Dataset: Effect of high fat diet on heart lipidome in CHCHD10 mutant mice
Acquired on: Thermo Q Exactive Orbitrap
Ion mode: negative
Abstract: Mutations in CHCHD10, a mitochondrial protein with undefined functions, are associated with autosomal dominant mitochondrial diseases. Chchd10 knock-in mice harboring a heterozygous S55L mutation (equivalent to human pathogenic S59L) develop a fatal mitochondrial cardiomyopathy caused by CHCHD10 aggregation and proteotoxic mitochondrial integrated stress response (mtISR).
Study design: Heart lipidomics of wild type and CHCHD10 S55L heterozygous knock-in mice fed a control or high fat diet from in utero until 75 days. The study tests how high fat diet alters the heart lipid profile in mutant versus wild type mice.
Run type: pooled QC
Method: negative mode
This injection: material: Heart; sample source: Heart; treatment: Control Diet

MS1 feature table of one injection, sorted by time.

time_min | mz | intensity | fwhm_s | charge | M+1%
10.52 | 741.4713 | 1.1e5 | 12 | - | -
10.54 | 928.5303 | 8.2e4 | 12 | 1 | 19
10.63 | 791.4873 | 9.2e4 | 10 | - | -
10.65 | 865.5030 | 4.7e5 | 9 | 1 | 56
10.65 | 971.5059 | 1.1e5 | 10 | - | -
10.73 | 527.3953 | 1.4e5 | 9 | 1 | 38
10.89 | 606.3796 | 3.3e5 | 9 | - | -
10.89 | 579.3605 | 1.3e5 | 9 | 1 | 36
10.89 | 543.3838 | 8.0e4 | 9 | - | -
10.90 | 589.3894 | 1.2e5 | 10 | - | -
10.91 | 607.3813 | 9.9e4 | 9 | - | -
10.92 | 605.3763 | 2.1e5 | 9 | - | -
10.92 | 632.3952 | 3.9e5 | 9 | 1 | 44
10.92 | 569.3994 | 9.9e4 | 9 | - | -
10.92 | 769.4935 | 8.5e4 | 9 | 1 | 24
10.93 | 615.4050 | 2.1e5 | 10 | 1 | 34
10.94 | 767.4872 | 6.5e5 | 9 | 1 | 50
10.94 | 590.4461 | 8.6e4 | 9 | 1 | 38
11.01 | 791.4875 | 1.3e5 | 11 | 1 | 51
11.03 | 952.5408 | 8.4e4 | 17 | 1 | 37
11.05 | 897.4902 | 1.1e5 | 11 | 1 | 46
11.08 | 951.5374 | 1.6e5 | 20 | - | -
11.10 | 842.5066 | 2.9e5 | 10 | - | -
11.11 | 841.5029 | 5.7e5 | 10 | - | -
11.12 | 843.5099 | 9.2e4 | 9 | 1 | 25
11.15 | 911.9631 | 1.2e5 | 12 | 1 | 32
11.16 | 911.4610 | 1.2e5 | 11 | - | -
11.22 | 690.7737 | 8.2e4 | 9 | - | -
11.24 | 624.4248 | 1.5e5 | 10 | - | -
11.24 | 692.7706 | 9.0e4 | 10 | 1 | 36
11.28 | 867.5190 | 1.0e5 | 10 | - | -
11.29 | 605.4062 | 4.4e5 | 10 | 1 | 38
11.29 | 590.4462 | 1.4e5 | 9 | 1 | 34
11.43 | 902.4803 | 8.1e4 | 11 | 1 | 51
11.45 | 885.4899 | 1.6e5 | 12 | 1 | 57
11.46 | 1007.4578 | 8.1e4 | 10 | - | -
11.47 | 925.5125 | 5.5e5 | 11 | 1 | 24
11.47 | 961.4617 | 9.5e4 | 10 | 1 | 49
11.47 | 765.5536 | 2.7e5 | 9 | 1 | 35
11.47 | 1013.4750 | 1.6e5 | 9 | - | -
11.48 | 945.4873 | 7.3e5 | 11 | 1 | 53
11.48 | 1030.4647 | 1.2e5 | 10 | 1 | 50
11.49 | 764.5502 | 5.5e5 | 9 | - | -
11.50 | 947.4959 | 1.3e5 | 9 | 1 | 30
11.50 | 1014.4786 | 9.5e4 | 10 | - | -
11.51 | 585.4346 | 1.2e5 | 19 | - | -
11.51 | 793.5026 | 1.1e5 | 10 | - | -
11.59 | 603.4495 | 8.9e4 | 10 | - | -
11.62 | 602.4462 | 2.1e5 | 12 | - | -
11.74 | 560.4354 | 1.1e5 | 10 | 1 | 37
11.82 | 811.4748 | 1.2e5 | 11 | 1 | 46
11.89 | 899.5296 | 1.0e5 | 11 | - | -
11.93 | 861.4900 | 1.0e5 | 9 | 1 | 52
11.93 | 793.5026 | 9.7e5 | 9 | 1 | 53
11.94 | 867.5182 | 6.2e5 | 9 | 1 | 53
11.94 | 929.5441 | 8.7e4 | 14 | - | -
11.94 | 927.5371 | 4.8e5 | 17 | - | -
11.95 | 944.4674 | 8.4e4 | 10 | - | -
11.98 | 876.4796 | 2.1e5 | 10 | - | -
11.99 | 928.5405 | 2.6e5 | 16 | - | -
11.99 | 843.5184 | 1.8e5 | 10 | 1 | 46
11.99 | 882.5218 | 1.1e5 | 12 | - | -
11.99 | 939.4776 | 1.0e5 | 9 | 1 | 52
12.01 | 856.5041 | 2.6e5 | 10 | - | -
12.01 | 672.4490 | 9.1e4 | 9 | - | -
12.01 | 949.5207 | 4.2e5 | 12 | 1 | 58
12.02 | 877.4838 | 1.1e5 | 11 | - | -
12.03 | 881.5181 | 2.1e5 | 18 | - | -
12.04 | 971.5037 | 8.6e4 | 9 | - | -
12.05 | 560.4351 | 8.0e4 | 10 | - | -
12.06 | 951.5270 | 8.6e4 | 8 | - | -
12.07 | 819.5188 | 1.7e5 | 9 | - | -
12.18 | 880.5137 | 1.8e5 | 13 | - | -
12.21 | 803.1971 | 1.4e5 | 10 | 1 | 66
12.23 | 805.1958 | 8.1e4 | 11 | - | -
12.24 | 905.5191 | 2.9e5 | 10 | 1 | 58
12.27 | 899.4599 | 1.1e5 | 11 | - | -
12.28 | 922.4669 | 9.0e4 | 11 | - | -
12.30 | 837.4897 | 7.7e5 | 10 | - | -
12.30 | 889.4611 | 9.1e4 | 11 | - | -
12.30 | 905.4771 | 2.0e5 | 11 | - | -
12.32 | 838.4932 | 3.5e5 | 10 | - | -
12.32 | 827.4611 | 1.6e5 | 9 | - | -
12.32 | 854.4781 | 3.3e5 | 10 | - | -
12.32 | 906.4813 | 1.0e5 | 10 | - | -
12.33 | 616.4613 | 1.2e5 | 12 | - | -
12.33 | 839.4961 | 1.1e5 | 10 | - | -
12.33 | 973.4646 | 8.9e4 | 11 | - | -
12.44 | 846.5867 | 1.3e5 | 11 | 1 | 50
12.45 | 844.5216 | 2.5e5 | 10 | - | -
12.46 | 1532.8315 | 1.2e5 | 10 | 1 | 80
12.47 | 843.5181 | 4.6e5 | 11 | - | -
12.48 | 574.4507 | 4.0e5 | 9 | 1 | 36
12.49 | 819.5184 | 1.3e5 | 10 | 1 | 52
12.54 | 626.5112 | 1.4e5 | 9 | - | -
12.55 | 852.4794 | 3.4e5 | 12 | - | -
12.56 | 832.5044 | 4.1e5 | 13 | 1 | 26
12.58 | 920.4672 | 1.4e5 | 12 | - | -
12.58 | 853.4840 | 1.6e5 | 12 | - | -
12.58 | 915.4782 | 1.3e5 | 12 | - | -
